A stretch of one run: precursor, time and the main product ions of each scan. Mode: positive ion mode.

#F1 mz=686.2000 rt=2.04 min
431.056: 100; 429.038: 29; 430.016: 27; 355.063: 22; 357.025: 16; 341.033: 14; 343.018: 11; 356.032: 8; 221.039: 6; 668.601: 5; 371.068: 5; 432.095: 4; 242.932: 3; 623.639: 3; 669.268: 3; 341.989: 3; 297.188: 2; 626.176: 2; 295.006: 2; 418.369: 2; 419.305: 2; 605.442: 2; 588.588: 2; 280.900: 2; 491.024: 2; 651.054: 2; 344.245: 2; 283.018: 1

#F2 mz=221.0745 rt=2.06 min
203.146: 100; 161.057: 77; 175.953: 70; 180.010: 32; 163.091: 22; 193.172: 21; 178.164: 19; 179.039: 17; 158.998: 15; 161.921: 13; 203.938: 11; 201.184: 8; 123.039: 6; 121.021: 5; 185.072: 5; 143.090: 5; 134.833: 4; 149.965: 4; 73.106: 4; 177.199: 4; 95.131: 3

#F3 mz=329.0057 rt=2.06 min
98.984: 100; 174.992: 12; 176.989: 6; 195.035: 2; 212.209: 1; 290.708: 1; 174.818: 1; 202.166: 1; 120.141: 1

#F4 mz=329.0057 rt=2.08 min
252.953: 100; 250.918: 42; 311.170: 15; 174.952: 12; 284.152: 7; 177.014: 5; 251.740: 2; 297.176: 2; 293.186: 2; 217.048: 2; 313.269: 2; 195.904: 2; 287.964: 2; 283.214: 1; 254.113: 1; 271.101: 1; 269.199: 1; 265.084: 1; 187.175: 1; 312.228: 1; 266.130: 1

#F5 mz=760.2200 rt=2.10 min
505.100: 100; 281.055: 58; 503.220: 44; 431.119: 32; 282.940: 32; 504.100: 30; 282.034: 30; 354.986: 22; 430.226: 20; 742.647: 16; 340.990: 16; 429.061: 14; 575.560: 10; 416.035: 6; 521.281: 6; 697.500: 6; 606.380: 6; 221.246: 6; 342.051: 6; 557.131: 6; 223.223: 5; 467.072: 5; 343.152: 5; 357.227: 5; 716.367: 4; 371.064: 4; 724.010: 4; 715.285: 4

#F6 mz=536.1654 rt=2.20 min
299.062: 100; 281.052: 75; 149.045: 49; 415.037: 43; 344.977: 22; 359.029: 15; 167.056: 13; 221.084: 12; 223.064: 10; 341.018: 9; 239.095: 6; 326.967: 5; 225.043: 4; 147.066: 3; 355.070: 3; 503.109: 2; 297.083: 1

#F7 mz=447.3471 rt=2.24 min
289.160: 100; 141.069: 85; 431.090: 69; 307.169: 28; 99.138: 20; 429.450: 9; 384.224: 7; 149.036: 5; 288.020: 5; 402.287: 5; 430.252: 4; 431.902: 3; 343.104: 3; 274.316: 2; 358.279: 2; 418.960: 2; 167.153: 2; 253.105: 2; 275.127: 2; 389.227: 1; 310.259: 1; 317.114: 1; 365.281: 1; 331.245: 1; 371.099: 1; 412.105: 1; 387.428: 1; 367.123: 1

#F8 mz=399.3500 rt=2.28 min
255.173: 100; 299.262: 21; 273.171: 18; 129.053: 18; 381.287: 9; 357.850: 7; 111.076: 3; 199.078: 3; 358.985: 3; 287.349: 2; 364.168: 2; 382.275: 2; 147.043: 2; 339.209: 1; 269.030: 1; 251.185: 1; 252.183: 1; 325.186: 1; 275.285: 1; 323.245: 1; 300.191: 1; 371.345: 1

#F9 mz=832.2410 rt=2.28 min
355.070: 100; 299.062: 32; 221.084: 27; 281.053: 25; 149.045: 20; 359.030: 19; 285.010: 18; 239.096: 17; 225.043: 13; 415.035: 8; 778.880: 7; 344.979: 7; 400.987: 7; 295.727: 7; 192.797: 6; 493.104: 6; 108.885: 6; 614.530: 6; 640.213: 6; 793.558: 6; 751.927: 6; 489.025: 6; 246.998: 6; 446.461: 6; 429.760: 6; 210.236: 5; 135.082: 5; 163.163: 5

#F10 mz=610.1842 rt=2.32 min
355.070: 100; 285.010: 29; 221.084: 27; 299.062: 19; 149.045: 15; 281.051: 13; 239.095: 11; 400.985: 11; 415.037: 9; 418.995: 6; 344.977: 4; 167.056: 4; 266.999: 4; 225.043: 3; 425.326: 2; 147.066: 1; 373.079: 1; 489.053: 1; 359.028: 1

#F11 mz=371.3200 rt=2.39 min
259.155: 100; 241.166: 40; 329.024: 29; 128.974: 28; 146.984: 24; 355.142: 24; 353.324: 13; 111.029: 6; 311.179: 6; 354.309: 5; 329.944: 4; 195.047: 4; 330.858: 4; 326.307: 3; 269.151: 2; 260.067: 2; 327.177: 2; 257.807: 2; 117.005: 1; 299.005: 1; 298.338: 1; 325.390: 1; 271.021: 1; 295.068: 1

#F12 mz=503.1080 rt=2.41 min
281.096: 100; 415.159: 29; 485.269: 29; 440.221: 21; 486.481: 19; 221.078: 16; 443.304: 13; 285.163: 11; 422.274: 11; 299.164: 10; 341.108: 9; 423.871: 9; 258.093: 9; 334.121: 8; 461.778: 8; 384.675: 7; 458.002: 7; 439.177: 7; 260.179: 6; 456.427: 6; 272.128: 6; 286.185: 6; 300.359: 6; 404.262: 6; 467.313: 5; 135.100: 5; 394.354: 5; 494.931: 4

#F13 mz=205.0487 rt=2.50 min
163.918: 100; 163.183: 14; 144.926: 10; 169.183: 7; 186.926: 6; 149.129: 6; 188.195: 6; 177.139: 6; 174.876: 5; 125.097: 4; 135.024: 4; 147.107: 3; 160.992: 2; 172.970: 2; 81.110: 2

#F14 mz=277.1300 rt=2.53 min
203.086: 100; 259.277: 51; 231.210: 29; 232.984: 22; 205.063: 20; 236.026: 19; 260.105: 16; 206.190: 15; 234.975: 12; 149.163: 11; 217.124: 11; 137.015: 10; 221.135: 9; 233.851: 9; 215.089: 8; 232.115: 7; 219.217: 6; 245.201: 6; 207.176: 5; 241.244: 5; 200.181: 5; 159.073: 5; 195.117: 5; 141.161: 4; 83.063: 4; 237.024: 4; 123.001: 4; 188.845: 4

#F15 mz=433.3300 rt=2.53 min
98.984: 100; 210.950: 31; 208.953: 22; 320.920: 6; 322.918: 3; 180.998: 3; 332.308: 2; 396.036: 2; 263.090: 2; 146.098: 2; 336.664: 2

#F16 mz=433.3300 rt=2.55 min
322.950: 100; 320.936: 93; 415.278: 31; 208.966: 23; 275.137: 17; 388.306: 17; 289.194: 17; 318.967: 15; 141.129: 15; 370.261: 14; 210.927: 12; 321.939: 10; 279.334: 9; 391.774: 9; 352.231: 8; 127.010: 7; 293.318: 6; 274.142: 6; 397.135: 6; 307.265: 6; 345.090: 5; 323.987: 5; 372.923: 5; 392.762: 4; 149.071: 4; 358.374: 3; 137.057: 3; 386.435: 3

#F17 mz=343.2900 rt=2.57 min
231.158: 100; 325.243: 58; 240.216: 55; 298.067: 44; 243.125: 37; 299.092: 29; 118.961: 28; 326.390: 27; 297.229: 16; 101.047: 15; 283.068: 15; 301.877: 14; 307.173: 14; 253.097: 13; 213.167: 12; 280.271: 12; 327.960: 11; 311.113: 9; 300.900: 9; 175.942: 9; 261.241: 8; 203.150: 8; 242.036: 8; 313.102: 8; 316.203: 7; 283.857: 7; 199.105: 7; 142.863: 6

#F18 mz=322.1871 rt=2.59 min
277.078: 100; 305.062: 15; 259.124: 10; 304.167: 8; 306.136: 7; 202.953: 5; 263.243: 4; 208.856: 4; 292.066: 4; 238.203: 4; 248.089: 4; 186.182: 4; 277.951: 3; 257.108: 3; 220.081: 3; 280.064: 3; 314.188: 3; 194.059: 3; 280.971: 2; 210.855: 2; 294.310: 2; 109.109: 2; 114.987: 2; 181.189: 2; 225.083: 2; 150.023: 2; 287.238: 2; 193.064: 2

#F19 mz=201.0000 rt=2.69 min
159.970: 100; 177.981: 29; 157.027: 25; 118.968: 11; 142.004: 11; 159.006: 10; 160.013: 7; 100.957: 6; 133.991: 5; 115.980: 5; 136.954: 3; 185.033: 3; 173.993: 3; 170.010: 3; 175.038: 3; 125.972: 2; 113.060: 2; 139.988: 2; 111.044: 2; 140.996: 2; 129.055: 1

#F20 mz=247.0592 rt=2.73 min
203.032: 100; 201.017: 56; 157.027: 30; 159.006: 14; 171.017: 14; 247.060: 11; 98.984: 10; 161.022: 9; 204.036: 7; 159.043: 6; 143.011: 5; 185.023: 4; 142.003: 4; 187.038: 3; 175.038: 3; 204.021: 3; 160.014: 3; 202.021: 3; 173.022: 2; 140.996: 2; 183.041: 2; 144.019: 2; 115.964: 2; 229.155: 2; 229.004: 1; 135.116: 1

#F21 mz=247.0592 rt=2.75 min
203.002: 100; 229.145: 17; 173.076: 15; 155.019: 7; 204.075: 7; 204.995: 3; 189.057: 3; 187.018: 2; 211.128: 2; 230.101: 2; 218.920: 2; 163.118: 1; 201.165: 1; 164.206: 1; 124.161: 1; 227.095: 1

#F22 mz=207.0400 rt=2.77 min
189.132: 100; 121.147: 17; 165.127: 13; 109.011: 12; 147.072: 11; 179.143: 10; 163.135: 8; 125.080: 7; 111.015: 7; 123.085: 6; 149.095: 6; 177.086: 5; 134.847: 4; 151.002: 4; 137.928: 4; 95.084: 3; 141.120: 3; 58.076: 3; 139.128: 3; 165.921: 3

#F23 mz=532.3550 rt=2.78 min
375.173: 100; 431.236: 78; 487.298: 29; 532.356: 5; 319.111: 4

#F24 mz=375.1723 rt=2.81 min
319.110: 100; 375.173: 53; 263.047: 52

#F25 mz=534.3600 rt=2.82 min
377.179: 100; 433.241: 97; 376.176: 90; 432.239: 46; 489.304: 44; 375.174: 14; 534.360: 12; 488.298: 4; 226.217: 3; 166.154: 3; 431.215: 3; 526.335: 3; 125.011: 3; 357.936: 3; 483.588: 3; 307.678: 3; 366.709: 3; 217.820: 3

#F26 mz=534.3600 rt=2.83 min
489.268: 100; 488.318: 39; 433.220: 19; 432.234: 12; 490.029: 4; 487.407: 3; 431.214: 2

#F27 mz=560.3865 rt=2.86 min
487.297: 100; 542.340: 38; 497.322: 29; 543.390: 26; 515.346: 19; 435.393: 15; 431.257: 12; 479.431: 10; 388.308: 7; 361.388: 6; 525.377: 6; 369.210: 5; 472.432: 5; 502.142: 5; 263.176: 5; 518.150: 4; 462.216: 4; 526.408: 4; 500.405: 3; 296.371: 3; 524.477: 3; 221.253: 3; 504.306: 3; 267.266: 3; 495.254: 3; 429.398: 3; 403.362: 3; 528.280: 3

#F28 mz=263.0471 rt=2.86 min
245.200: 100; 219.169: 13; 246.164: 11; 168.966: 11; 199.187: 9; 221.061: 8; 244.214: 8; 216.963: 7; 141.095: 6; 189.115: 6; 195.137: 5; 181.799: 5; 227.112: 5; 235.276: 5; 165.141: 5; 192.957: 4; 205.185: 4; 161.178: 4; 218.206: 4; 191.169: 4; 207.135: 4; 183.085: 3; 136.084: 3; 107.118: 3; 121.055: 3; 180.939: 2; 149.137: 2; 229.068: 2

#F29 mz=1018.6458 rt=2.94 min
1000.472: 100; 1001.505: 44; 962.442: 27; 533.176: 27; 535.313: 22; 972.466: 21; 749.608: 20; 1002.425: 19; 918.765: 17; 740.397: 16; 569.307: 16; 920.357: 16; 899.210: 15; 997.070: 15; 689.392: 15; 488.371: 14; 830.644: 14; 892.593: 14; 715.731: 13; 895.836: 13; 963.612: 13; 982.754: 12; 942.565: 12; 973.683: 11; 938.645: 11; 403.311: 11; 991.271: 11; 769.361: 11

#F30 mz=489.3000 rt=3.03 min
377.179: 100; 376.176: 53; 320.113: 26; 321.116: 24; 375.175: 8; 319.110: 7; 433.243: 6; 264.049: 3; 121.102: 2; 415.193: 2; 480.386: 2; 409.836: 2; 145.100: 2; 188.206: 2; 129.985: 2

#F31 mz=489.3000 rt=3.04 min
433.246: 100; 432.293: 30; 377.173: 11; 376.203: 6; 471.352: 5; 431.334: 2; 434.232: 2; 472.329: 2; 375.203: 1; 335.338: 1

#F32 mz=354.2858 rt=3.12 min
103.028: 100; 175.051: 70; 337.206: 36; 336.276: 8; 309.165: 3; 318.246: 2; 90.092: 1

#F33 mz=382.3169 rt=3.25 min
103.054: 100; 175.058: 43; 364.254: 25; 337.199: 19; 365.261: 17; 319.238: 5; 347.239: 4; 338.177: 3; 382.321: 3; 322.239: 2; 346.293: 2; 118.996: 2; 281.191: 1; 324.246: 1; 279.237: 1; 101.084: 1; 340.284: 1; 222.121: 1; 339.258: 1

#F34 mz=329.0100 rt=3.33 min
98.984: 100; 174.992: 14; 104.993: 9; 176.989: 7; 262.982: 6; 284.179: 3; 133.086: 3; 128.954: 2; 134.090: 2; 247.008: 2; 252.997: 1; 311.192: 1; 96.053: 1; 251.246: 1; 307.222: 1

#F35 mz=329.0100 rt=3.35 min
253.010: 100; 251.030: 53; 283.167: 50; 284.186: 44; 262.997: 11; 174.997: 10; 247.006: 9; 269.209: 7; 176.938: 6; 297.098: 6; 310.661: 5; 312.371: 4; 255.082: 3; 187.142: 2; 181.081: 2; 285.034: 2; 253.918: 2; 270.090: 2; 268.324: 2; 197.068: 2; 261.188: 2; 265.168: 2; 239.227: 2; 209.051: 1; 183.072: 1; 263.895: 1; 250.137: 1; 99.047: 1

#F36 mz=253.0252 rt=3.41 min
104.992: 100; 212.842: 24; 171.022: 17; 209.025: 6; 196.868: 5; 195.037: 4; 217.159: 4; 207.010: 4; 197.116: 4; 146.925: 4; 221.091: 3; 94.929: 3; 98.984: 3; 123.117: 3; 103.098: 2; 147.894: 2; 208.151: 2; 125.169: 2

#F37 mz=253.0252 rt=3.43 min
235.189: 100; 195.154: 29; 171.059: 29; 217.206: 18; 193.207: 15; 187.009: 12; 197.110: 12; 211.177: 12; 207.219: 10; 175.129: 9; 177.000: 9; 223.024: 8; 209.048: 5; 161.155: 5; 127.045: 4; 225.206: 4; 111.131: 3; 212.888: 3; 99.097: 3; 109.076: 3; 97.052: 2; 81.115: 2; 212.110: 2; 107.060: 2; 226.942: 2; 234.091: 2; 141.082: 2; 151.144: 2

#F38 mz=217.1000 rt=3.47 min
175.912: 100; 199.092: 26; 155.027: 20; 173.033: 16; 200.021: 7; 158.011: 6; 161.004: 5; 147.118: 4; 129.156: 4; 176.849: 3; 185.079: 3; 189.117: 3; 157.002: 2; 119.044: 2; 161.906: 2; 85.111: 2; 111.045: 1; 181.220: 1; 151.104: 1; 130.081: 1; 131.039: 1; 201.074: 1; 158.909: 1; 138.014: 1

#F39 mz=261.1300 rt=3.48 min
261.130: 100; 144.928: 31; 237.879: 26; 238.877: 22; 187.145: 21; 129.139: 18; 255.890: 17; 256.886: 11; 236.896: 9; 98.976: 5; 221.129: 5; 219.922: 5; 218.886: 5; 142.002: 4; 109.847: 4; 206.823: 4; 224.800: 4

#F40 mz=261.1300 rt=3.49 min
243.195: 100; 244.105: 52; 219.995: 48; 218.175: 33; 215.138: 23; 216.996: 22; 201.036: 19; 175.048: 13; 230.194: 13; 215.958: 12; 189.113: 12; 233.217: 11; 187.159: 11; 230.796: 11; 225.083: 9; 135.113: 8; 177.956: 8; 135.965: 7; 161.105: 7; 199.137: 7; 198.253: 5; 177.004: 4; 179.169: 3; 225.914: 3; 173.051: 2

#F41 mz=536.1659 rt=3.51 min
299.062: 100; 281.052: 73; 149.045: 52; 415.037: 45; 344.977: 21; 359.029: 14; 167.056: 12; 221.085: 10; 223.064: 10; 341.018: 9; 326.966: 6; 239.095: 6; 147.066: 4; 225.043: 3; 503.110: 2; 355.069: 2; 297.085: 2; 283.029: 1

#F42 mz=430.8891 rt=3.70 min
320.919: 100; 318.921: 50; 208.924: 11; 343.021: 10; 342.033: 6; 210.972: 5; 321.753: 3; 341.099: 3; 385.198: 2; 98.982: 2; 319.785: 2; 389.825: 1; 412.677: 1; 386.245: 1

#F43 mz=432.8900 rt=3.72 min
320.919: 100; 322.890: 83; 415.274: 51; 416.232: 19; 318.888: 16; 208.923: 10; 210.902: 10; 321.808: 4; 274.947: 4; 99.002: 2; 387.333: 2; 289.214: 2; 344.122: 2; 414.439: 2; 391.791: 2; 323.868: 1; 373.420: 1; 374.138: 1; 388.171: 1

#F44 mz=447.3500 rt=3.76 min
431.094: 100; 289.088: 66; 141.063: 56; 430.179: 26; 307.252: 17; 99.128: 11; 431.983: 9; 429.206: 8; 402.369: 5; 343.117: 4; 257.268: 4; 149.005: 3; 415.164: 3; 83.081: 3; 405.326: 3; 239.203: 2; 394.986: 2; 265.173: 2; 167.051: 2; 334.268: 2; 342.153: 2; 439.355: 2; 293.310: 2; 213.770: 1; 305.842: 1; 412.410: 1; 275.050: 1; 278.952: 1

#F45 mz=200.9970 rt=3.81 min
159.899: 100; 169.073: 22; 183.137: 19; 155.113: 5; 113.084: 5; 128.985: 4; 182.178: 3; 127.018: 3; 192.152: 2; 173.078: 1; 142.112: 1; 119.028: 1; 144.110: 1; 160.936: 1; 169.950: 1; 184.097: 1

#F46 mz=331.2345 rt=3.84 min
185.100: 100; 199.082: 21; 256.153: 12; 187.081: 9; 274.158: 7; 288.191: 3; 253.008: 1; 299.216: 1

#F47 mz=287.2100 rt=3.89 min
287.208: 100; 177.068: 35; 255.182: 13; 155.118: 9; 270.182: 2; 116.071: 1; 97.005: 1; 224.966: 1; 172.145: 1; 111.021: 1; 222.970: 1; 160.977: 1

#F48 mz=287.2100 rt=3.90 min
176.970: 100; 255.127: 81; 269.204: 40; 270.167: 29; 242.164: 23; 154.985: 19; 227.084: 10; 245.068: 7; 184.211: 7; 187.138: 6; 228.166: 6; 177.890: 6; 154.161: 5; 225.002: 4; 231.156: 4; 241.138: 3; 223.013: 3; 219.104: 3; 207.038: 3; 203.076: 3; 213.100: 3; 258.104: 3; 205.059: 3; 188.070: 2; 243.164: 2; 278.123: 2; 180.178: 2; 200.240: 2

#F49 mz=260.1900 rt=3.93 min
201.054: 100; 85.076: 26; 243.130: 15; 242.127: 9; 99.051: 5; 228.140: 5; 218.117: 3; 197.085: 2; 183.066: 2; 205.248: 2; 192.208: 2; 225.038: 1; 160.085: 1; 169.194: 1; 179.101: 1

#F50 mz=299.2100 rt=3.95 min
198.115: 100; 281.287: 63; 254.115: 26; 253.160: 24; 282.214: 18; 256.139: 15; 257.812: 14; 263.245: 11; 199.078: 10; 267.311: 10; 215.163: 7; 155.119: 6; 136.020: 4; 184.080: 4; 147.141: 4; 264.190: 4; 197.114: 4; 211.130: 3; 239.302: 3; 171.054: 3; 210.177: 3; 153.110: 3; 203.081: 3; 169.101: 3; 221.072: 3; 193.240: 2; 222.251: 2; 243.184: 2

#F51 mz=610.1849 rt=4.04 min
356.071: 100; 355.070: 68; 285.010: 30; 221.084: 29; 286.010: 25; 149.045: 22; 299.062: 17; 300.063: 15; 239.095: 14; 222.085: 13; 401.986: 12; 281.052: 11; 419.996: 10; 282.052: 9; 416.039: 8; 240.095: 7; 415.039: 6; 400.984: 5; 418.998: 4; 150.045: 3; 426.332: 3; 490.059: 3; 266.999: 3; 345.981: 3; 268.000: 3; 225.043: 3; 167.055: 2; 491.876: 2

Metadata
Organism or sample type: Mus musculus
MS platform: LTQ Orbitrap Velos
Time: 1 days
Method: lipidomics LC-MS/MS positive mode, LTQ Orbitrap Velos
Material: lung
Data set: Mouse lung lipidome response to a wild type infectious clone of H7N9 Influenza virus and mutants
